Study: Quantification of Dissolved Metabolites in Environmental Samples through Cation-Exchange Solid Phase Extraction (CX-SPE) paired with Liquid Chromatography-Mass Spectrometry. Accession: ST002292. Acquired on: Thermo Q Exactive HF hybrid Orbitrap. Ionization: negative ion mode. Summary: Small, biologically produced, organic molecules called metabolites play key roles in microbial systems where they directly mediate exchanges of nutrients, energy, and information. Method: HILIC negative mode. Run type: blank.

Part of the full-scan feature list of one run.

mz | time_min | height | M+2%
61.001 | 16.05 | 3.1e5 | -
61.987 | 16.12 | 1.3e6 | -
122.035 | 16.14 | 3.4e5 | -
117.018 | 16.27 | 2.7e5 | -
116.927 | 16.30 | 2.2e6 | -
194.905 | 16.32 | 1.1e6 | -
122.035 | 16.32 | 3.4e5 | -
96.976 | 16.33 | 3.8e5 | -
80.964 | 16.40 | 4.5e5 | -
135.944 | 16.41 | 6.9e5 | -
61.987 | 16.43 | 1.2e6 | -
122.035 | 16.43 | 3.0e5 | -
137.940 | 16.51 | 2.7e5 | -
96.976 | 16.63 | 3.4e5 | -
122.035 | 16.73 | 2.6e5 | -
96.976 | 16.81 | 3.6e5 | -
80.964 | 16.83 | 6.2e5 | -
91.029 | 16.88 | 8.6e5 | -
82.040 | 16.88 | 4.9e5 | -
131.035 | 16.88 | 4.5e5 | -
134.035 | 16.88 | 4.3e5 | -
122.035 | 16.88 | 4.0e5 | -
81.045 | 16.88 | 3.6e5 | -
66.009 | 16.88 | 2.7e5 | -
61.996 | 16.89 | 2.7e5 | -
96.976 | 16.91 | 3.5e5 | -
105.045 | 16.94 | 4.6e5 | -
122.967 | 17.04 | 3.7e5 | -
61.987 | 17.11 | 1.3e6 | -
122.035 | 17.29 | 3.4e5 | -
91.029 | 17.30 | 7.9e5 | -
122.035 | 17.38 | 3.9e5 | -
61.987 | 17.40 | 1.2e6 | -
61.996 | 17.40 | 3.0e5 | -
96.976 | 17.53 | 3.6e5 | -
61.987 | 17.55 | 1.1e6 | -
91.029 | 17.62 | 9.2e5 | -
122.035 | 17.62 | 4.9e5 | -
120.056 | 17.62 | 4.8e5 | -
133.051 | 17.62 | 2.9e5 | -
61.987 | 17.63 | 1.0e6 | -
120.056 | 17.73 | 4.0e5 | -
120.056 | 17.85 | 4.3e5 | -
61.987 | 17.95 | 1.1e6 | -
96.976 | 17.95 | 3.5e5 | -
82.029 | 17.98 | 5.2e5 | -
120.056 | 17.99 | 5.5e5 | -
122.035 | 17.99 | 5.0e5 | -
95.024 | 17.99 | 3.9e5 | -
95.979 | 18.03 | 5.2e5 | -
122.035 | 18.06 | 5.7e5 | -
96.976 | 18.08 | 3.4e5 | -
61.987 | 18.09 | 1.0e6 | -
82.040 | 18.11 | 4.0e5 | -
61.987 | 18.21 | 1.0e6 | -
122.035 | 18.23 | 4.2e5 | -
61.987 | 18.31 | 1.0e6 | -
96.976 | 18.37 | 3.4e5 | -
105.045 | 18.42 | 5.3e5 | -
107.024 | 18.42 | 3.5e5 | -
61.987 | 18.44 | 1.2e6 | -
122.035 | 18.44 | 5.5e5 | -
121.051 | 18.57 | 6.2e5 | -
122.035 | 18.57 | 5.4e5 | -
96.976 | 18.57 | 3.4e5 | -
61.987 | 18.70 | 1.2e6 | -
122.035 | 18.70 | 4.7e5 | -
130.040 | 18.70 | 4.3e5 | -
96.976 | 18.80 | 3.5e5 | -
92.024 | 18.90 | 6.3e5 | -
122.035 | 18.90 | 5.6e5 | -
82.040 | 18.90 | 4.7e5 | -
96.976 | 18.90 | 3.2e5 | -
134.035 | 18.92 | 5.4e5 | -
120.056 | 18.92 | 5.2e5 | -
81.045 | 18.92 | 4.2e5 | -
61.987 | 18.97 | 1.1e6 | -
122.967 | 19.06 | 4.0e5 | -
61.987 | 19.10 | 1.1e6 | -
96.976 | 19.24 | 3.4e5 | -
61.987 | 19.31 | 1.1e6 | -
121.040 | 19.49 | 2.6e5 | -
92.024 | 19.51 | 5.6e5 | -
96.976 | 19.59 | 3.6e5 | -
105.045 | 19.62 | 5.9e5 | -
122.035 | 19.64 | 7.4e5 | -
134.035 | 19.64 | 6.1e5 | -
82.029 | 19.64 | 5.9e5 | -
130.040 | 19.64 | 5.5e5 | -
80.964 | 19.67 | 5.8e5 | -
61.987 | 19.70 | 1.2e6 | -
100.985 | 19.75 | 6.6e5 | -
96.976 | 19.98 | 3.3e5 | -
122.035 | 20.11 | 8.0e5 | -
61.987 | 20.15 | 1.2e6 | -
92.024 | 20.23 | 8.3e5 | -
122.035 | 20.23 | 7.3e5 | -
105.045 | 20.23 | 5.9e5 | -
107.024 | 20.23 | 4.6e5 | -
147.067 | 20.23 | 3.3e5 | -
